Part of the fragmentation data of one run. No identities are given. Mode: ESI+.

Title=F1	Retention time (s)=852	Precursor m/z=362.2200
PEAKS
(97.0982 13.3%)
(99.0049 24.7%)
(101.1368 9.0%)
(113.0751 16.5%)
(157.1396 16.7%)
(302.3008 8.3%)
(326.6987 9.8%)
(327.3094 15.6%)
(344.3724 46.2%)
(345.1703 100.0%)
END

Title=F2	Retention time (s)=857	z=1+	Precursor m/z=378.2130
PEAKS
(97.1341 35.4%)
(99.0266 52.4%)
(101.0126 24.0%)
(115.0700 25.1%)
(123.1322 29.0%)
(157.0507 33.3%)
(248.1918 26.6%)
(318.1508 34.2%)
(360.3033 100.0%)
(361.2086 65.7%)
END

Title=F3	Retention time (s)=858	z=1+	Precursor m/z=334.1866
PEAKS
(100.9732 33.0%)
(157.0983 27.8%)
(167.2050 26.4%)
(169.1743 20.3%)
(171.1129 24.9%)
(215.1201 22.7%)
(274.2904 24.2%)
(299.1270 27.8%)
(316.2559 91.9%)
(317.1906 100.0%)
END

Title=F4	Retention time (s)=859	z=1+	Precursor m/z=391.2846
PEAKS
(71.0520 17.3%)
(113.0671 38.1%)
(149.0016 100.0%)
(150.0620 55.0%)
(166.9745 21.0%)
(262.0701 17.8%)
(279.1932 45.4%)
(280.1100 77.1%)
(374.3012 52.4%)
(375.1672 48.2%)
END

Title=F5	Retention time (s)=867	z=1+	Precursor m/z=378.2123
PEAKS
(97.1067 26.8%)
(99.1185 40.4%)
(113.0581 35.1%)
(115.0784 25.8%)
(141.0988 22.4%)
(157.1180 40.5%)
(248.1149 33.2%)
(318.2122 26.3%)
(360.2704 100.0%)
(361.1502 98.8%)
END

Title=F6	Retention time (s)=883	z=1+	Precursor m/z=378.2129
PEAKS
(99.0693 34.7%)
(113.0734 25.0%)
(115.0617 29.1%)
(141.0879 25.6%)
(157.0590 28.2%)
(248.2109 16.7%)
(318.2883 21.6%)
(343.2359 20.9%)
(360.3215 90.8%)
(361.2152 100.0%)
END

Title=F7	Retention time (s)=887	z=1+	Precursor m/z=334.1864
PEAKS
(97.0837 19.6%)
(98.9792 16.7%)
(101.1359 19.5%)
(115.0675 17.0%)
(169.1102 15.5%)
(171.1633 15.4%)
(215.1456 19.5%)
(299.1776 21.9%)
(316.1414 60.0%)
(317.1339 100.0%)
END

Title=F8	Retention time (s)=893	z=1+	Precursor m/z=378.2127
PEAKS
(97.1246 29.8%)
(99.0297 35.3%)
(113.1001 26.3%)
(115.1301 26.3%)
(157.0383 30.2%)
(248.1370 28.1%)
(318.1290 24.9%)
(343.1869 27.8%)
(360.2987 100.0%)
(361.2207 88.7%)
END

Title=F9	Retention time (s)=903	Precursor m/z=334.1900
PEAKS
(99.1183 24.5%)
(109.0873 19.6%)
(113.0924 25.8%)
(115.1067 22.9%)
(167.1609 20.4%)
(169.1328 28.5%)
(171.1948 34.9%)
(215.1935 39.9%)
(316.2012 98.8%)
(317.2391 100.0%)
END

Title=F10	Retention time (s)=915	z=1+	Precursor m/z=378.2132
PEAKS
(97.0756 28.6%)
(99.0034 63.3%)
(101.1026 23.6%)
(112.9928 34.4%)
(115.1047 36.3%)
(141.0437 26.7%)
(157.1458 44.3%)
(318.1570 32.2%)
(360.3059 100.0%)
(361.2458 99.6%)
END

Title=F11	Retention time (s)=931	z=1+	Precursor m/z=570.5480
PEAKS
(135.1159 7.0%)
(225.1792 41.1%)
(254.2997 17.4%)
(271.3369 6.2%)
(272.2771 100.0%)
(311.3313 5.3%)
(328.3062 15.6%)
(496.5837 12.8%)
(552.5764 11.3%)
(553.4319 53.5%)
END

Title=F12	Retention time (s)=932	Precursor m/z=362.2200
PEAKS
(97.0982 11.2%)
(99.0509 16.4%)
(101.0454 12.9%)
(113.1207 16.0%)
(123.1588 12.0%)
(141.1425 8.1%)
(157.0471 17.6%)
(326.9604 14.9%)
(344.2708 41.5%)
(345.2049 100.0%)
END

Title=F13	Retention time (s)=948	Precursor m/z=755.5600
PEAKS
(95.0854 2.1%)
(125.0000 1.7%)
(184.0737 84.2%)
(185.0773 10.6%)
(225.2222 3.6%)
(272.2968 4.8%)
(299.2585 2.7%)
(346.3337 3.0%)
(359.3291 3.4%)
(570.5479 100.0%)
END

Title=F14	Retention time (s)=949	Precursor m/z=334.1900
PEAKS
(101.0679 34.2%)
(111.1275 19.3%)
(115.0827 26.7%)
(157.1404 20.2%)
(169.2017 27.3%)
(171.1533 21.7%)
(215.1718 51.1%)
(299.1466 20.1%)
(316.2204 65.8%)
(317.1754 100.0%)
END

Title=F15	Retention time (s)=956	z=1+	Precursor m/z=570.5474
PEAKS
(123.1529 5.3%)
(149.0553 5.4%)
(225.1913 47.3%)
(254.2887 22.4%)
(272.2950 100.0%)
(328.3955 18.1%)
(496.4971 15.7%)
(514.3250 6.1%)
(553.4143 13.1%)
END

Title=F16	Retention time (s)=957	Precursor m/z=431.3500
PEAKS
(165.1144 86.8%)
(166.0917 55.8%)
(167.0594 100.0%)
(205.1062 15.8%)
(207.0975 33.7%)
(311.2827 20.1%)
(402.3816 17.1%)
(403.3691 39.0%)
(412.4371 25.2%)
(413.3650 85.0%)
END

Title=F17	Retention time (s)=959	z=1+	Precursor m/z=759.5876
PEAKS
(149.0451 16.3%)
(184.0738 100.0%)
(185.0778 12.5%)
(221.0834 9.5%)
(281.0505 16.1%)
(299.0638 11.1%)
(359.0303 10.8%)
(639.4427 11.7%)
(640.4448 23.6%)
(700.4687 16.7%)
END

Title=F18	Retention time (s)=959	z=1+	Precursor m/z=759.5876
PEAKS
(281.0653 38.8%)
(503.0095 35.3%)
(504.0947 40.7%)
(629.4553 47.1%)
(699.5766 86.0%)
(700.5556 100.0%)
(701.5540 41.0%)
(741.0580 24.9%)
(741.7237 57.0%)
(742.6124 48.1%)
END

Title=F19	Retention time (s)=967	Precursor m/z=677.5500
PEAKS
(184.0395 100.0%)
(185.0183 36.4%)
(186.0252 13.4%)
(547.3611 1.5%)
(617.3667 1.7%)
(658.6180 2.0%)
(659.5452 16.7%)
END

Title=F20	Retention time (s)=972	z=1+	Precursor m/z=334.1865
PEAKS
(97.0760 18.9%)
(99.0477 16.4%)
(101.0849 27.2%)
(113.0594 20.7%)
(169.0377 22.9%)
(215.1688 32.3%)
(274.1588 18.0%)
(299.2018 19.8%)
(316.2904 55.8%)
(317.1744 100.0%)
END

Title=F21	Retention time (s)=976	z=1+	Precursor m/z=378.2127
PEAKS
(97.0812 25.5%)
(99.1282 35.0%)
(113.0793 27.2%)
(115.0378 30.2%)
(141.0217 19.4%)
(157.0338 36.4%)
(343.3260 19.2%)
(360.3527 100.0%)
(361.2176 66.5%)
(369.4301 88.3%)
END

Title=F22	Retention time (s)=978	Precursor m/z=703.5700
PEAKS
(184.0289 100.0%)
(185.0239 23.6%)
(186.0076 8.7%)
(684.6257 6.7%)
(685.5756 10.4%)
(686.5626 1.2%)
END

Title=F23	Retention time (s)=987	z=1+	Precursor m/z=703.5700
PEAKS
(184.0826 100.0%)
(185.0232 25.9%)
(186.0405 9.3%)
(684.6210 5.8%)
(685.6115 12.9%)
(686.5897 1.6%)
END

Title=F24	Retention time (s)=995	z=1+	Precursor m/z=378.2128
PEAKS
(97.0964 20.6%)
(99.1340 34.5%)
(115.1324 17.6%)
(123.0875 23.4%)
(157.1587 31.8%)
(248.1586 26.4%)
(318.2321 36.9%)
(343.1082 19.1%)
(360.2915 100.0%)
(361.1469 67.3%)
END

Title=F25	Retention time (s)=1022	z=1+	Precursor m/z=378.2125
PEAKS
(97.0949 24.5%)
(99.1379 26.9%)
(113.0774 16.1%)
(115.0470 25.4%)
(141.1163 16.5%)
(157.1116 25.7%)
(248.1785 18.9%)
(343.2068 32.9%)
(360.1849 100.0%)
(361.1677 66.7%)
END

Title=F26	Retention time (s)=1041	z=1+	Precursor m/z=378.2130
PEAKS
(99.0888 36.4%)
(113.1487 16.1%)
(115.1039 25.2%)
(141.0529 20.7%)
(157.1338 24.9%)
(248.0817 21.1%)
(318.2529 31.0%)
(343.2676 17.7%)
(360.2678 100.0%)
(361.2110 90.0%)
END

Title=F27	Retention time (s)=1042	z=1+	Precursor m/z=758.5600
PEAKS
(184.0638 100.0%)
(185.0322 23.5%)
(186.0186 6.6%)
(281.1125 1.1%)
(503.2159 3.0%)
(617.5441 3.0%)
(698.4174 1.6%)
(740.5233 1.4%)
(741.4893 1.7%)
(758.5714 10.1%)
END

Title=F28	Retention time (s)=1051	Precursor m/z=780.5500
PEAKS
(184.0827 100.0%)
(496.3569 1.7%)
(596.4916 4.0%)
(597.5745 1.5%)
(719.5726 2.8%)
(720.4748 32.6%)
(721.5368 11.0%)
(780.5606 3.1%)
END

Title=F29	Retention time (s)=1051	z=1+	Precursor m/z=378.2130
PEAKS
(97.0793 30.2%)
(99.0641 37.8%)
(113.0960 27.0%)
(115.1222 28.4%)
(157.1412 50.7%)
(248.1313 28.7%)
(318.1441 34.4%)
(343.1815 24.4%)
(360.3157 100.0%)
(361.2802 73.5%)
END

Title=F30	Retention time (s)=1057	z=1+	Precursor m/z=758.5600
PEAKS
(184.0782 100.0%)
(185.0428 23.5%)
(186.0580 7.3%)
(497.3842 1.4%)
END

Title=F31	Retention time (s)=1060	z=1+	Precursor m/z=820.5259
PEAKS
(95.0856 1.4%)
(162.9559 100.0%)
(184.0737 6.3%)
(263.2371 1.7%)
(319.1947 6.9%)
(542.2922 4.2%)
(599.5045 18.1%)
(637.4623 3.0%)
(761.4504 38.5%)
(820.5199 13.7%)
END

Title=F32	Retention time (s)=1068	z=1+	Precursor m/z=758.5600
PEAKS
(184.0455 100.0%)
(185.0468 24.7%)
(186.0735 7.3%)
(281.1246 2.0%)
(429.1165 1.4%)
(502.5424 1.1%)
(503.1953 1.9%)
(740.7062 1.2%)
(741.6458 1.1%)
END

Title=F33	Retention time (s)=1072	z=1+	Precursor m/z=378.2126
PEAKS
(97.1183 22.3%)
(99.0236 38.8%)
(101.0971 21.8%)
(141.1376 21.4%)
(157.1322 24.3%)
(248.1229 24.7%)
(318.2267 27.0%)
(343.1235 24.2%)
(360.2639 100.0%)
(361.2288 75.1%)
END

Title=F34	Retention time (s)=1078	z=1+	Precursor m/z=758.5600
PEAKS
(184.0496 100.0%)
(185.0415 24.6%)
(186.0576 7.3%)
(281.1401 1.2%)
(503.3151 1.7%)
(740.7184 1.1%)
(741.6210 1.1%)
END

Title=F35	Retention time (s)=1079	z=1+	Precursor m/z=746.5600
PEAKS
(184.0881 100.0%)
(185.0463 24.3%)
(186.0439 7.2%)
(362.2915 1.4%)
(483.3923 1.2%)
(621.5878 4.1%)
(622.5553 13.6%)
(728.5789 2.9%)
(729.6391 6.2%)
(738.1136 1.3%)
END

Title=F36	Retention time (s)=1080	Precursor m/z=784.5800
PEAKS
(184.0381 100.0%)
(185.0518 18.9%)
(186.0573 3.8%)
(643.5168 1.0%)
(724.5683 5.3%)
(725.5735 3.7%)
(767.5518 4.2%)
END

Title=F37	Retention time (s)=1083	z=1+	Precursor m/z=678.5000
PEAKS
(95.0855 4.8%)
(133.0859 4.8%)
(184.0737 32.5%)
(209.1894 4.3%)
(291.2298 3.7%)
(311.2963 5.0%)
(535.4725 9.6%)
(536.4761 12.6%)
(537.4789 100.0%)
(678.4980 12.1%)
END

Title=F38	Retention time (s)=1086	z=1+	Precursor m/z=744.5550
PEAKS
(184.0838 100.0%)
(601.6346 1.4%)
(602.6317 1.0%)
(603.6248 2.6%)
(684.5588 1.6%)
(685.5581 22.2%)
(709.5956 1.2%)
(726.6917 3.1%)
(727.6253 6.6%)
END

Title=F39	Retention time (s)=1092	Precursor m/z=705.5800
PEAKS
(184.0715 100.0%)
(185.0493 24.9%)
(186.0592 10.2%)
(686.6313 5.5%)
(687.6203 9.0%)
END

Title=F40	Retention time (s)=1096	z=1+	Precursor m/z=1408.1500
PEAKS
(98.9842 3.7%)
(104.1071 1.5%)
(125.0002 10.1%)
(184.0738 100.0%)
(185.0773 11.2%)
(186.0781 2.4%)
END

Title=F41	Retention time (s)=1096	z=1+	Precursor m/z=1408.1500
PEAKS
(686.6567 3.1%)
(703.8065 93.8%)
(704.6495 100.0%)
(705.5638 21.4%)
(717.6734 3.7%)
(718.6880 4.4%)
(886.2279 5.8%)
(887.0128 65.5%)
(887.7784 66.5%)
(888.6516 21.1%)
END

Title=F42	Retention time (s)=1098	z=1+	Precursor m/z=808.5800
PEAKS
(184.0565 100.0%)
(185.0260 17.7%)
(186.0441 2.6%)
(497.4531 1.1%)
(551.3708 1.0%)
(808.5920 1.0%)
END

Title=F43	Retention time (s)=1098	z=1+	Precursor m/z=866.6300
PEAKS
(550.3246 3.5%)
(795.6474 2.2%)
(806.7350 3.0%)
(807.7288 20.5%)
(808.6968 100.0%)
(828.7390 61.2%)
(829.6898 16.3%)
(831.6661 2.9%)
(834.7228 3.3%)
(848.8110 16.5%)
END

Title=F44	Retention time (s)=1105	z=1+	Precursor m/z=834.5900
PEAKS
(184.0610 100.0%)
(185.0387 23.4%)
(186.0060 4.8%)
(522.4345 1.1%)
(523.4351 1.1%)
(551.4845 1.5%)
(775.6522 1.5%)
END

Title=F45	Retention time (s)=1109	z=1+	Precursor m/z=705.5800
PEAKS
(124.9998 3.8%)
(184.0736 100.0%)
(185.0773 27.0%)
(186.0778 12.1%)
(580.5776 1.0%)
END

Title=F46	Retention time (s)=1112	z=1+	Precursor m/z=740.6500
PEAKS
(184.0770 100.0%)
(185.0492 27.3%)
(186.1066 8.1%)
(555.7795 1.0%)
(599.6888 9.6%)
(710.8614 11.3%)
(721.8558 3.3%)
(722.7587 15.6%)
(723.6656 2.9%)
END

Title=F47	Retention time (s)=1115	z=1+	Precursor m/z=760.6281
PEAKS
(146.9821 11.0%)
(184.0737 15.7%)
(185.0773 3.7%)
(186.0780 1.2%)
(537.5715 3.2%)
(555.5824 2.4%)
(576.5573 1.0%)
(577.5637 100.0%)
(701.5569 38.2%)
(760.6310 2.5%)
END

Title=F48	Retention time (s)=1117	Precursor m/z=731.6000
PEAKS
(124.9999 2.5%)
(184.0736 100.0%)
(185.0771 26.5%)
(186.0778 10.4%)
END

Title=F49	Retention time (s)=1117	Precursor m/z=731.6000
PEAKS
(184.0595 100.0%)
(185.0212 28.7%)
(186.0725 11.9%)
(237.1150 1.1%)
(682.2505 7.3%)
(713.5896 16.5%)
(714.4656 2.0%)
END

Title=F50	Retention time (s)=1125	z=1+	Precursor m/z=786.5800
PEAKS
(120.9662 2.2%)
(125.0001 4.2%)
(164.0088 3.5%)
(184.0737 100.0%)
(185.0773 41.1%)
(186.0781 37.7%)
(187.0815 7.3%)
(623.5051 3.2%)
(645.4865 12.0%)
(743.4626 1.6%)
END

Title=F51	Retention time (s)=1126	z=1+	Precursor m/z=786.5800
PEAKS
(184.0627 100.0%)
(185.0242 41.3%)
(186.0197 29.7%)
(187.0449 5.1%)
(645.6177 28.0%)
(663.6360 2.1%)
(743.4313 35.5%)
END

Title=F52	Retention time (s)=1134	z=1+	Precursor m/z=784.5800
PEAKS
(184.0430 100.0%)
(185.0882 21.1%)
(186.0674 4.9%)
(497.3982 1.3%)
(599.5158 1.2%)
(600.6068 1.3%)
(723.5488 3.0%)
(724.5073 11.9%)
(725.5787 7.9%)
END

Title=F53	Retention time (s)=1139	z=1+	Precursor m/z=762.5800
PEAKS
(125.0000 5.2%)
(127.0042 1.5%)
(184.0736 100.0%)
(185.0772 43.6%)
(186.0779 41.7%)
(187.0815 9.3%)
(188.0831 1.6%)
END

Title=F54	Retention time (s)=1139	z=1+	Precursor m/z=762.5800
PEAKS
(184.0431 100.0%)
(185.0457 47.0%)
(186.0649 52.3%)
(187.0504 10.2%)
(188.0626 2.4%)
(499.4169 1.2%)
END

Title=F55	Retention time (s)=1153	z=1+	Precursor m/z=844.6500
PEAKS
(146.9820 54.8%)
(184.0737 100.0%)
(502.3283 32.3%)
(504.3478 17.6%)
(600.3016 18.9%)
(601.5190 40.8%)
(623.5035 44.2%)
(661.5093 29.7%)
(747.4942 18.6%)
(822.5330 32.2%)
END

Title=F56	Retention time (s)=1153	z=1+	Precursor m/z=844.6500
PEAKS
(184.1006 3.3%)
(502.4312 2.5%)
(661.3312 7.2%)
(784.6874 10.9%)
(785.5572 50.5%)
(786.6474 51.1%)
(806.6082 100.0%)
(807.6101 29.0%)
(826.7225 2.3%)
(827.6244 1.5%)
END

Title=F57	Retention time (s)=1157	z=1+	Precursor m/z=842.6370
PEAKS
(93.1229 2.1%)
(146.9818 30.0%)
(184.0734 20.8%)
(304.1542 2.1%)
(455.2462 2.9%)
(502.3365 2.2%)
(513.2390 3.5%)
(637.5200 17.0%)
(659.5018 100.0%)
(783.4961 12.4%)
END

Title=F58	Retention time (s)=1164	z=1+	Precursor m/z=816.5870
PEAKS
(184.0570 100.0%)
(506.4631 2.6%)
(550.3598 14.2%)
(631.7032 1.1%)
(633.6083 1.7%)
(756.5049 5.2%)
(757.5481 7.6%)
(758.5969 1.0%)
(775.6234 1.3%)
END

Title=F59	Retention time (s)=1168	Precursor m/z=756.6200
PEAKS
(125.0000 2.4%)
(184.0737 100.0%)
(185.0773 32.0%)
(186.0780 23.6%)
(187.0815 3.0%)
(756.6203 2.4%)
END

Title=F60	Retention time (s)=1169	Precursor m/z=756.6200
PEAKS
(184.0347 100.0%)
(185.0453 39.8%)
(186.0377 24.0%)
(187.0691 3.0%)
(610.6386 1.4%)
(631.5203 6.6%)
(632.6323 12.8%)
(697.5648 1.1%)
END

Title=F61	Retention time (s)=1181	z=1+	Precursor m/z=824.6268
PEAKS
(184.0532 2.0%)
(544.3597 5.6%)
(641.5731 2.4%)
(763.9130 1.8%)
(764.6208 10.4%)
(765.5610 100.0%)
(766.6719 20.8%)
(792.6465 2.4%)
(806.7220 2.8%)
(807.6676 2.7%)
END

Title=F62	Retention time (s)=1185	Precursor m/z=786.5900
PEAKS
(125.0001 2.3%)
(184.0737 100.0%)
(185.0773 19.8%)
(186.0780 6.0%)
(367.1953 10.4%)
END

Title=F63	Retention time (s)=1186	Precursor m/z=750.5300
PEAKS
(95.0854 4.8%)
(266.2831 6.2%)
(267.2905 6.7%)
(283.2623 8.5%)
(364.2607 12.2%)
(365.2653 17.3%)
(366.2700 7.5%)
(385.2738 44.4%)
(386.2776 100.0%)
(387.2809 74.4%)
END

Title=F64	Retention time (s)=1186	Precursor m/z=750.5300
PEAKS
(266.3012 3.0%)
(267.2921 3.2%)
(364.3081 86.1%)
(365.2824 100.0%)
(366.2694 49.5%)
(385.2921 19.8%)
(386.3213 35.4%)
(387.2789 25.6%)
(731.6010 10.7%)
(732.6034 45.3%)
END

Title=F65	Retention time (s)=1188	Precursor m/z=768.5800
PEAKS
(184.0882 100.0%)
(185.0631 21.8%)
(186.0666 5.7%)
(481.3797 1.7%)
(526.4012 3.9%)
(527.4749 7.9%)
(528.3795 3.2%)
(587.7039 2.2%)
(588.7356 1.3%)
(709.6533 1.3%)
END

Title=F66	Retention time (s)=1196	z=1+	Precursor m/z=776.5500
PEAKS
(184.0405 27.5%)
(385.2875 16.4%)
(386.2896 33.0%)
(387.2755 20.1%)
(390.2680 71.0%)
(391.2863 100.0%)
(392.2838 47.1%)
(716.6121 41.7%)
(717.6221 33.0%)
(758.6369 46.4%)
END

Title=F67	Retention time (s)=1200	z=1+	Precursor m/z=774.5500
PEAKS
(184.0755 40.8%)
(185.0690 8.8%)
(186.1634 2.2%)
(385.3160 27.3%)
(390.2839 100.0%)
(633.6142 2.6%)
(730.6026 2.3%)
(756.6287 17.3%)
END

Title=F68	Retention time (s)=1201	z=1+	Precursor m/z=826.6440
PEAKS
(184.1247 24.8%)
(462.4014 17.2%)
(464.3652 36.2%)
(490.5294 19.8%)
(643.5491 21.5%)
(767.6938 100.0%)
(768.6780 67.5%)
(792.5719 23.4%)
(808.6656 46.2%)
(809.6315 20.6%)
END

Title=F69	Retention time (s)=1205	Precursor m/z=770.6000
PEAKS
(184.0900 100.0%)
(185.0579 23.5%)
(186.0828 5.4%)
(646.6453 1.7%)
END

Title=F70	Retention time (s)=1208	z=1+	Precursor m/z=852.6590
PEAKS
(283.1891 14.9%)
(478.4012 16.9%)
(490.5766 20.9%)
(735.7612 77.9%)
(792.6071 14.9%)
(793.5950 67.4%)
(794.6999 100.0%)
(816.5690 17.5%)
(834.0696 19.3%)
(834.9160 36.1%)
END

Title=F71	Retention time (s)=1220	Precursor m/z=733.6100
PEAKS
(184.0741 100.0%)
(185.0646 35.2%)
(186.0557 12.7%)
(587.4025 1.0%)
(609.6459 1.0%)
(715.7216 23.1%)
END

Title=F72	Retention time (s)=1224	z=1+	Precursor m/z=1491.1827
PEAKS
(713.6104 1.3%)
(731.6053 49.4%)
(732.2419 1.1%)
(745.6288 3.0%)
(760.6089 68.7%)
(774.6293 8.1%)
(863.7726 1.5%)
(884.5884 1.0%)
(914.6890 1.4%)
(943.6459 100.0%)
END

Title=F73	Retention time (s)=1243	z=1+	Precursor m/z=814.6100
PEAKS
(98.9842 1.2%)
(120.9662 1.6%)
(125.0001 4.1%)
(164.0089 2.3%)
(184.0738 100.0%)
(185.0774 35.9%)
(186.0781 31.0%)
(187.0814 5.6%)
(651.5375 2.4%)
(673.5183 7.8%)
END

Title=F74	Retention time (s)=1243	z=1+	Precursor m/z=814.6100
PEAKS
(184.0576 100.0%)
(185.0337 44.8%)
(186.0485 34.8%)
(187.0516 5.7%)
(526.4586 1.3%)
(527.3881 1.5%)
(528.4702 1.3%)
(673.5557 29.4%)
(691.5799 2.6%)
(771.5108 35.1%)
END

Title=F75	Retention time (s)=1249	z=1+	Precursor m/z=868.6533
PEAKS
(502.4365 11.7%)
(506.3606 6.3%)
(530.3729 1.4%)
(584.3419 4.1%)
(603.6122 2.2%)
(683.7261 3.8%)
(808.6897 19.2%)
(809.6573 16.2%)
(810.6569 100.0%)
(860.0330 1.5%)
END

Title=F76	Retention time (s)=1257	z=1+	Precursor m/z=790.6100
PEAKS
(125.0001 4.1%)
(127.0042 1.0%)
(184.0738 100.0%)
(185.0773 41.4%)
(186.0781 39.4%)
(187.0816 7.6%)
END

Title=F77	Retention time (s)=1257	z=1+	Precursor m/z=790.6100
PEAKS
(184.0403 100.0%)
(185.0451 41.0%)
(186.0605 39.7%)
(187.0505 8.3%)
(188.0510 1.1%)
(526.3514 1.2%)
END

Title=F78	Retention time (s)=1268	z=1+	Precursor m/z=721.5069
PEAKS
(184.1049 100.0%)
(185.0917 47.8%)
(186.0979 21.0%)
(269.1363 21.2%)
(288.3115 19.1%)
(517.4338 17.1%)
(597.3898 39.5%)
(663.5599 29.3%)
(703.7071 31.4%)
(704.7303 16.5%)
END

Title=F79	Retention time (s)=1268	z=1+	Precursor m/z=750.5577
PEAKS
(124.9999 1.9%)
(146.9822 23.2%)
(184.0738 100.0%)
(185.0774 21.5%)
(186.0783 9.4%)
(387.2902 6.8%)
(551.3310 3.1%)
(604.5370 8.0%)
(607.3963 3.2%)
(626.5221 12.5%)
END

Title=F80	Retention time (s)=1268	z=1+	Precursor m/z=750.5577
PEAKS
(184.0479 56.0%)
(185.0336 10.0%)
(364.2765 16.7%)
(387.3947 7.5%)
(390.3045 7.0%)
(625.5735 100.0%)
(626.5934 82.4%)
(663.4829 14.9%)
(707.5369 5.0%)
(732.5768 8.6%)
END

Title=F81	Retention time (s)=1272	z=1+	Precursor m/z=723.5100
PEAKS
(184.0791 11.5%)
(186.2350 12.6%)
(598.5782 15.9%)
(599.5257 40.7%)
(603.5854 11.7%)
(625.5209 100.0%)
(663.5144 45.1%)
(664.5195 89.2%)
(705.5677 41.3%)
(706.5120 30.0%)
END

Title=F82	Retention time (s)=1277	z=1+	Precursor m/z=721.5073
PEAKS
(184.0777 100.0%)
(185.0203 18.8%)
(186.0781 7.4%)
(255.2050 1.2%)
(479.3973 1.8%)
(480.3913 1.7%)
(661.5717 1.2%)
(685.5760 1.6%)
(703.4767 3.3%)
(704.2646 1.7%)
END

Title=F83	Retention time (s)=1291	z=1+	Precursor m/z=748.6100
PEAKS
(184.0254 100.0%)
(185.0318 21.5%)
(186.0488 4.7%)
END

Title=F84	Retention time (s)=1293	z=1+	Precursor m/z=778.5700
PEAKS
(385.2618 16.4%)
(386.2697 29.0%)
(387.2822 16.2%)
(389.3573 11.4%)
(390.2739 33.2%)
(392.3201 76.6%)
(393.2968 100.0%)
(394.2755 41.7%)
(759.6049 15.8%)
(760.5627 38.7%)
END

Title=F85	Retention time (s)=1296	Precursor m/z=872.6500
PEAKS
(183.9940 100.0%)
(464.3464 3.1%)
(490.3993 5.2%)
(562.3798 4.7%)
(812.6064 16.8%)
(813.6001 12.0%)
(836.4675 9.0%)
(854.6127 4.0%)
(855.6496 6.9%)
(872.6459 29.3%)
END

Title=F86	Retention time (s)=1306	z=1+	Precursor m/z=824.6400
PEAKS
(184.0519 100.0%)
(185.0355 24.6%)
(186.0292 8.1%)
(640.7039 3.3%)
(641.5648 5.2%)
(681.8831 3.6%)
(682.6422 1.9%)
(764.6303 23.2%)
(765.5971 53.8%)
(806.6672 1.7%)
END

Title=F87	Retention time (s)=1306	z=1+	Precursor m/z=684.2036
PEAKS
(149.0453 32.7%)
(221.0849 48.5%)
(225.0436 33.0%)
(266.2849 41.7%)
(285.0102 23.3%)
(292.3007 21.7%)
(341.0187 100.0%)
(355.0710 62.7%)
(359.0293 90.9%)
(429.0897 31.4%)
END

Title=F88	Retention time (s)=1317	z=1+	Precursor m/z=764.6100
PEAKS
(184.0807 100.0%)
(185.0738 22.9%)
(186.0866 5.8%)
(525.4227 1.2%)
(640.6525 3.6%)
(742.9700 1.6%)
END

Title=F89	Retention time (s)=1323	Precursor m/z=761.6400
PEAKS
(184.0728 100.0%)
(185.0694 30.2%)
(186.1036 11.4%)
(742.5391 3.8%)
(743.7172 17.9%)
END

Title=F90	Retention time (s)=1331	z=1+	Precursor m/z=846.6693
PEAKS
(184.1194 2.9%)
(661.7155 6.0%)
(705.0940 3.1%)
(705.7590 3.1%)
(781.6176 2.9%)
(787.6745 46.3%)
(788.7210 100.0%)
(816.5507 16.7%)
(828.9276 4.4%)
(829.7241 3.1%)
END

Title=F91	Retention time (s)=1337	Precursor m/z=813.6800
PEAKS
(184.0834 100.0%)
(185.0737 20.7%)
(186.0467 7.6%)
(753.6348 3.0%)
(794.6496 10.1%)
(795.7084 17.2%)
(804.9176 1.1%)
END

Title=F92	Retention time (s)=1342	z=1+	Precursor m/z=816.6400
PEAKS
(184.0349 100.0%)
(185.0386 26.2%)
(186.0615 8.8%)
(553.4673 1.2%)
(757.6450 1.9%)
(773.5557 3.6%)
(798.6663 1.7%)
(807.5139 1.4%)
END

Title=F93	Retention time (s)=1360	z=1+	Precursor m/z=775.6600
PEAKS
(184.0474 100.0%)
(184.9999 19.8%)
(186.0215 3.9%)
(756.6855 15.3%)
(757.7056 8.0%)
END

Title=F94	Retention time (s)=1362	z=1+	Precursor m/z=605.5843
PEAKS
(299.2944 52.9%)
(300.3199 2.4%)
(345.4169 3.0%)
(346.3896 45.2%)
(569.8236 5.1%)
(570.6173 57.3%)
(586.8832 2.0%)
(588.5336 100.0%)
(589.1422 2.5%)
END

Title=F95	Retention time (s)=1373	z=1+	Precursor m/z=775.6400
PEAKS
(184.0768 100.0%)
(185.0936 15.9%)
(186.0576 1.6%)
(198.0927 6.8%)
(756.8527 2.3%)
(757.8055 4.8%)
(758.7412 2.2%)
END

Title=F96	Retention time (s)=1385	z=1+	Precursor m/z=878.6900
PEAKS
(184.0447 100.0%)
(185.0250 22.9%)
(186.0646 4.6%)
(591.5503 3.3%)
(694.7357 2.3%)
(695.6515 2.3%)
(818.7332 2.4%)
(819.6639 2.9%)
(869.3453 3.8%)
(878.7011 29.6%)
END

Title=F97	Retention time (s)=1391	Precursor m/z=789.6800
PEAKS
(184.1083 100.0%)
(184.9931 17.4%)
(186.0127 3.3%)
(770.7178 16.0%)
(771.7045 7.8%)
END

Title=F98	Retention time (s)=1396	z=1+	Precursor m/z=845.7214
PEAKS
(104.1067 6.7%)
(184.0736 100.0%)
(185.0772 6.7%)
(264.2682 6.9%)
(491.3022 4.8%)
(521.3334 7.5%)
(521.8296 12.7%)
(522.3400 5.4%)
(612.6083 12.3%)
(613.6042 6.5%)
END

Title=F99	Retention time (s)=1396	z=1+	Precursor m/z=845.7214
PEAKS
(461.3896 12.5%)
(530.1698 22.3%)
(530.8835 15.0%)
(630.6771 28.4%)
(809.8283 13.2%)
(815.8544 37.9%)
(816.7366 21.8%)
(827.6357 42.3%)
(836.4102 100.0%)
(837.2892 75.7%)
END

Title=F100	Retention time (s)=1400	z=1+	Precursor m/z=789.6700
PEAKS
(184.1047 100.0%)
(185.0657 18.7%)
(186.0742 4.6%)
(770.7490 12.8%)
(771.7800 11.9%)
END

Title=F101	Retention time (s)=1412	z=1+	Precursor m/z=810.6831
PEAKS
(146.9820 24.4%)
(184.0737 61.5%)
(262.2529 4.3%)
(263.2561 3.3%)
(264.2695 2.5%)
(283.2634 4.3%)
(626.5851 82.4%)
(627.5896 100.0%)
(750.5790 27.8%)
(751.5825 34.9%)
END

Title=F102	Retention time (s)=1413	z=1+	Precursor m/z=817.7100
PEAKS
(184.0583 100.0%)
(185.0546 30.2%)
(186.0414 10.5%)
(503.4155 1.0%)
(630.8389 1.3%)
(757.7265 1.5%)
(788.8068 4.3%)
(798.8813 2.4%)
(799.8272 16.2%)
END

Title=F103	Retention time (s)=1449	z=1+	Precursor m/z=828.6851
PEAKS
(184.0893 100.0%)
(632.7463 4.1%)
(767.7543 3.9%)
(768.7294 26.6%)
(769.7055 11.2%)
(798.4943 23.4%)
(799.4544 48.6%)
(810.0002 3.3%)
(810.8270 6.6%)
(811.6369 7.1%)
END

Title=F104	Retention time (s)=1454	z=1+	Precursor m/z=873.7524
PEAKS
(635.2732 22.1%)
(690.0632 16.8%)
(814.3115 11.2%)
(837.8283 12.5%)
(838.7064 12.7%)
(844.7166 10.1%)
(854.9872 19.9%)
(855.9259 36.5%)
(856.7255 25.6%)
(873.7435 100.0%)
END

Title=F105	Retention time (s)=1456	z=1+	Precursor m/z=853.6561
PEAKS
(104.1070 1.4%)
(162.9560 100.0%)
(184.0737 29.8%)
(185.0774 3.4%)
(508.2966 1.1%)
(614.6246 4.2%)
(632.6362 3.7%)
(670.5903 8.4%)
(794.5838 56.7%)
(795.5867 1.5%)
END

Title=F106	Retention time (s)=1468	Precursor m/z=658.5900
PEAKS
(384.3363 18.6%)
(385.3271 17.1%)
(412.3577 10.0%)
(413.3584 10.2%)
(439.4464 25.5%)
(440.4310 79.5%)
(441.3698 100.0%)
(469.4246 12.2%)
(496.4887 13.1%)
(497.4666 25.2%)
END

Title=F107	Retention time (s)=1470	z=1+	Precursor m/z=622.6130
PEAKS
(562.4172 1.4%)
(586.5523 1.1%)
(587.4268 1.6%)
(604.6188 100.0%)
(605.4091 4.2%)
(613.6447 1.6%)
END

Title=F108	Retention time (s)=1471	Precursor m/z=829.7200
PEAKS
(184.0361 100.0%)
(185.0132 1.2%)
(600.5587 1.2%)
(688.6826 8.6%)
(769.6497 2.1%)
(811.7455 29.5%)
(812.7259 2.1%)
END

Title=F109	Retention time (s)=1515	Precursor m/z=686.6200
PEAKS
(412.4081 28.0%)
(413.3951 23.3%)
(439.5115 18.4%)
(440.4336 45.8%)
(441.3812 49.8%)
(467.4910 30.2%)
(468.4647 80.3%)
(469.4361 100.0%)
(496.5114 20.2%)
(497.4851 31.6%)
END

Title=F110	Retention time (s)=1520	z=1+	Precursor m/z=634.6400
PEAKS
(252.2694 9.9%)
(253.2727 12.3%)
(264.2692 72.7%)
(265.2724 100.0%)
(266.2750 28.6%)
(282.2798 18.1%)
(283.2832 22.4%)
(284.2855 6.8%)
(368.3896 7.1%)
(616.6379 12.9%)
END

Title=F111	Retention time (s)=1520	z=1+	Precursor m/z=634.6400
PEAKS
(264.2847 37.8%)
(265.2950 42.7%)
(266.2661 15.8%)
(283.2685 5.1%)
(369.3959 4.2%)
(603.6657 7.0%)
(604.6529 12.2%)
(615.6342 54.4%)
(616.6125 100.0%)
(634.6353 15.6%)
END

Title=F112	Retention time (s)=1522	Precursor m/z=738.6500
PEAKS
(263.2480 2.9%)
(439.5002 44.4%)
(440.4894 92.4%)
(441.4321 59.9%)
(519.5816 31.8%)
(520.5768 100.0%)
(521.4956 100.0%)
(703.7939 4.7%)
(720.7898 4.3%)
(721.8190 13.0%)
END

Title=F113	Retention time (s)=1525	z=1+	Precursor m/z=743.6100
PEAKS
(440.5123 3.9%)
(461.4888 26.3%)
(462.4798 41.3%)
(514.5829 3.3%)
(519.5683 3.3%)
(520.5895 9.5%)
(541.5979 34.7%)
(542.5558 100.0%)
(543.5840 4.5%)
(570.5905 3.4%)
END

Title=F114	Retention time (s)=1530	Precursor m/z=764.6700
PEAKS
(463.3734 14.5%)
(464.4040 34.3%)
(465.4045 46.4%)
(466.3956 45.4%)
(467.3970 40.4%)
(602.5596 38.0%)
(603.5516 80.6%)
(729.6686 15.1%)
(746.6732 14.4%)
(747.6665 100.0%)
END

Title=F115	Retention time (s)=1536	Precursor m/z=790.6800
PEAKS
(491.4466 13.4%)
(492.4235 19.6%)
(493.4056 20.0%)
(494.4391 10.6%)
(495.4604 7.5%)
(600.5184 20.4%)
(601.5292 25.1%)
(755.7244 8.9%)
(772.7435 34.3%)
(773.7233 100.0%)
END

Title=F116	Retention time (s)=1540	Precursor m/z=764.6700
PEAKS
(467.4869 24.8%)
(468.4861 49.8%)
(469.4833 36.5%)
(518.4963 29.8%)
(519.4979 32.4%)
(546.5186 23.9%)
(547.5212 26.8%)
(729.7315 39.8%)
(746.8732 41.6%)
(747.7543 100.0%)
END

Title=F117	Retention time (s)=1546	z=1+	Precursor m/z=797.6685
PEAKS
(257.2917 4.0%)
(519.4841 5.5%)
(521.5475 5.3%)
(523.5390 10.5%)
(541.5348 5.5%)
(579.5653 4.7%)
(597.5671 100.0%)
(613.5728 6.9%)
(699.6953 4.4%)
(779.7884 34.6%)
END

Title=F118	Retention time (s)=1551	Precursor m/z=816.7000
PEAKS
(517.4851 3.9%)
(518.4796 9.1%)
(519.4759 13.7%)
(520.4813 13.2%)
(521.4979 11.9%)
(598.5459 10.6%)
(599.5587 16.2%)
(781.7545 7.4%)
(799.7023 100.0%)
(800.3331 2.7%)
END

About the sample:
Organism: Homo sapiens
Instrument: LTQ Velos ETD
Study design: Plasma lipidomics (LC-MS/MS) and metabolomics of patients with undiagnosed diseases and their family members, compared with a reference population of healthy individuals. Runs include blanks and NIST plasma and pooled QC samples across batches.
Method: LC-MS/MS lipidomics, positive mode
Material: blood plasma
Dataset: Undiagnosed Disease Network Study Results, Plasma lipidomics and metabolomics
